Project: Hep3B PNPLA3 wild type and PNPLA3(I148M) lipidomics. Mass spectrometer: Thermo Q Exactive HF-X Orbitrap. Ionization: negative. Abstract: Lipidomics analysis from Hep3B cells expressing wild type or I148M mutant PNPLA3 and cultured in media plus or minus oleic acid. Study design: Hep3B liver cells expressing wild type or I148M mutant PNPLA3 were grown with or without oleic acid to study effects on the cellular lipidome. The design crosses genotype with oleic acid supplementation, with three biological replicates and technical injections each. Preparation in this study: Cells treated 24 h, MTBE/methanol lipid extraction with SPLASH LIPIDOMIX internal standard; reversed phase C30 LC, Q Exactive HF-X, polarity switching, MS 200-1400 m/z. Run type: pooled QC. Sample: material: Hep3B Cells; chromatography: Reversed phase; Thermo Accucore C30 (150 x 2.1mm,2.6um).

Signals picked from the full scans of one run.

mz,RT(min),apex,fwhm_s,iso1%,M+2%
499.4178,24.70,4.2e4,141,-,-
720.5900,24.71,7.2e4,98,-,-
248.9450,24.74,5.5e4,31,-,-
249.0308,24.76,4.9e4,30,-,-
294.1793,24.76,4.7e4,98,-,-
329.2332,24.77,4.7e4,154,-,-
1018.8406,24.80,4.7e4,81,-,-
861.5924,24.82,1.0e5,62,-,-
657.4745,24.83,7.7e4,130,-,-
769.5702,24.85,1.5e5,99,-,-
839.6185,24.85,9.6e4,98,-,-
845.5977,24.85,6.1e4,41,-,-
227.0922,24.85,5.3e4,41,-,-
1079.8577,24.86,4.6e4,74,84,-
762.6008,24.89,2.5e5,99,-,-
860.5905,24.89,2.4e5,98,-,-
457.3882,24.91,7.7e4,163,-,-
717.6109,24.91,4.0e4,17,-,-
811.5818,24.92,1.0e5,59,-,-
770.5739,24.92,7.9e4,98,-,-
249.0341,24.95,4.5e4,14,-,-
859.5876,24.97,3.4e5,98,-,-
777.6338,24.97,1.2e5,99,-,-
299.9190,24.98,2.7e5,44,13,-
214.4111,24.98,7.2e4,20,-,-
843.5926,25.00,2.1e5,99,77,-
204.9399,25.01,2.2e5,7,-,-
234.9292,25.01,2.0e5,6,-,-
202.9391,25.01,1.4e5,7,-,-
232.9300,25.01,1.2e5,10,-,-
203.9406,25.01,8.4e4,9,-,-
235.9308,25.01,7.5e4,4,-,-
236.9299,25.03,3.0e5,6,-,-
656.8854,25.03,2.9e5,5,-,-
233.9302,25.03,2.2e5,6,-,-
724.8732,25.03,1.8e5,4,-,-
230.9313,25.03,1.7e5,6,-,-
367.9066,25.03,1.5e5,9,13,-
792.8603,25.03,9.6e4,5,-,-
206.9420,25.03,8.9e4,7,-,-
435.8938,25.03,6.8e4,8,-,-
860.8480,25.03,5.5e4,6,-,-
274.0879,25.03,4.7e4,11,-,-
229.0899,25.03,4.3e4,7,-,-
446.9054,25.04,3.0e5,6,9,-
468.8965,25.04,2.7e5,4,-,-
430.9282,25.04,2.7e5,5,18,16
536.8842,25.04,2.3e5,4,-,-
514.8925,25.04,2.2e5,6,9,-
604.8718,25.04,2.0e5,5,-,-
498.9159,25.04,1.7e5,5,-,-
582.8798,25.04,1.7e5,6,-,-
672.8597,25.04,1.4e5,5,-,-
650.8671,25.04,1.3e5,6,-,-
566.9030,25.04,1.3e5,5,29,-
634.8908,25.04,9.4e4,6,-,-
740.8465,25.04,9.3e4,5,-,-
718.8548,25.04,8.6e4,4,-,-
808.8348,25.04,8.3e4,5,-,-
462.8796,25.04,6.6e4,5,-,-
404.9293,25.04,6.4e4,5,-,-
786.8435,25.04,6.1e4,6,-,-
530.8669,25.04,6.0e4,5,-,-
598.8547,25.04,5.9e4,5,-,-
666.8421,25.04,5.5e4,4,-,-
472.9164,25.04,5.2e4,6,-,-
620.8453,25.04,5.1e4,4,-,-
624.8676,25.04,5.1e4,11,-,-
692.8549,25.04,4.9e4,5,-,-
254.9168,25.04,4.7e4,5,-,-
702.8787,25.04,4.3e4,5,-,-
608.8912,25.04,4.1e4,6,-,-
362.8755,25.06,9.2e4,8,27,-
424.9111,25.06,8.8e4,6,-,-
336.9417,25.06,7.9e4,5,-,-
394.8920,25.06,7.4e4,6,-,-
326.9048,25.06,7.3e4,4,-,-
328.9037,25.06,7.3e4,6,-,-
492.8983,25.06,5.4e4,6,-,-
216.9806,25.06,5.2e4,10,-,-
268.9542,25.06,5.1e4,6,-,-
408.9337,25.06,5.1e4,5,44,-
303.9134,25.06,5.0e4,7,-,-
371.9010,25.06,5.0e4,6,-,-
560.8851,25.06,4.8e4,6,-,-
396.8908,25.06,4.8e4,6,-,-
416.8832,25.06,4.5e4,4,-,-
439.8886,25.06,4.5e4,5,-,-
348.8958,25.06,4.4e4,4,-,-
628.8732,25.06,4.4e4,7,-,-
552.8578,25.06,4.4e4,5,-,-
802.8187,25.06,4.1e4,5,-,-
288.9365,25.07,2.5e5,11,17,13
272.9591,25.07,1.5e5,5,25,24
288.1398,25.07,1.3e5,10,20,-
356.9240,25.07,1.0e5,6,-,-
260.9163,25.07,7.9e4,7,-,-
340.9461,25.07,4.9e4,5,-,-
245.9834,25.07,4.7e4,13,-,-
258.9172,25.07,4.4e4,5,-,-
203.9282,25.09,4.0e4,8,-,-
673.4814,25.12,5.0e4,17,40,-
508.8758,25.12,4.9e4,15,-,-
222.8779,25.14,3.6e5,15,-,-
224.8799,25.14,1.5e5,14,-,-
221.8785,25.14,1.4e5,13,-,-
440.8887,25.14,5.8e4,27,-,-
203.0597,25.15,2.2e5,17,-,-
220.8771,25.17,2.3e5,16,-,-
219.8783,25.17,2.3e5,14,-,-
216.8793,25.17,2.1e5,15,-,-
303.9133,25.17,1.7e5,4,-,-
218.8775,25.17,1.4e5,14,-,-
207.9307,25.17,1.4e5,4,-,-
227.8941,25.17,1.3e5,4,-,-
239.9491,25.17,1.3e5,4,-,-
348.8591,25.17,1.3e5,6,-,-
372.9015,25.17,1.1e5,19,-,-
215.8681,25.17,1.1e5,4,-,-
390.8712,25.17,9.8e4,4,-,-
322.8867,25.17,8.5e4,14,-,-
229.9369,25.17,8.3e4,4,-,-
285.9086,25.17,6.6e4,4,-,-
365.8841,25.17,6.4e4,4,-,-
217.8653,25.17,6.4e4,4,-,-
804.5763,25.17,6.1e4,6,58,-
247.9825,25.17,5.7e4,6,-,-
209.9265,25.17,5.0e4,6,-,-
275.8797,25.17,4.9e4,4,-,-
256.8739,25.17,4.9e4,10,-,-
361.8897,25.17,4.6e4,4,-,-
239.9027,25.17,4.4e4,4,-,-
235.0847,25.17,4.3e4,14,-,-
217.1121,25.19,6.8e4,19,-,-
570.8466,25.20,4.3e4,23,-,-
232.7636,25.22,2.0e5,8,-,-
234.7612,25.22,1.3e5,7,-,-
230.7660,25.22,1.1e5,7,-,-
214.8789,25.22,9.2e4,12,-,-
434.8718,25.22,7.4e4,16,15,-
236.7587,25.22,5.0e4,7,-,-
502.8595,25.25,5.1e4,19,-,-
230.9556,25.27,5.0e4,24,-,-
256.9550,25.30,6.1e4,28,-,-
242.9943,25.32,7.1e4,88,-,-
228.9054,25.44,4.0e4,4,-,-
214.4109,26.00,4.8e4,6,-,-
352.8538,26.00,4.4e4,7,-,-
214.4161,26.00,4.4e4,7,-,-
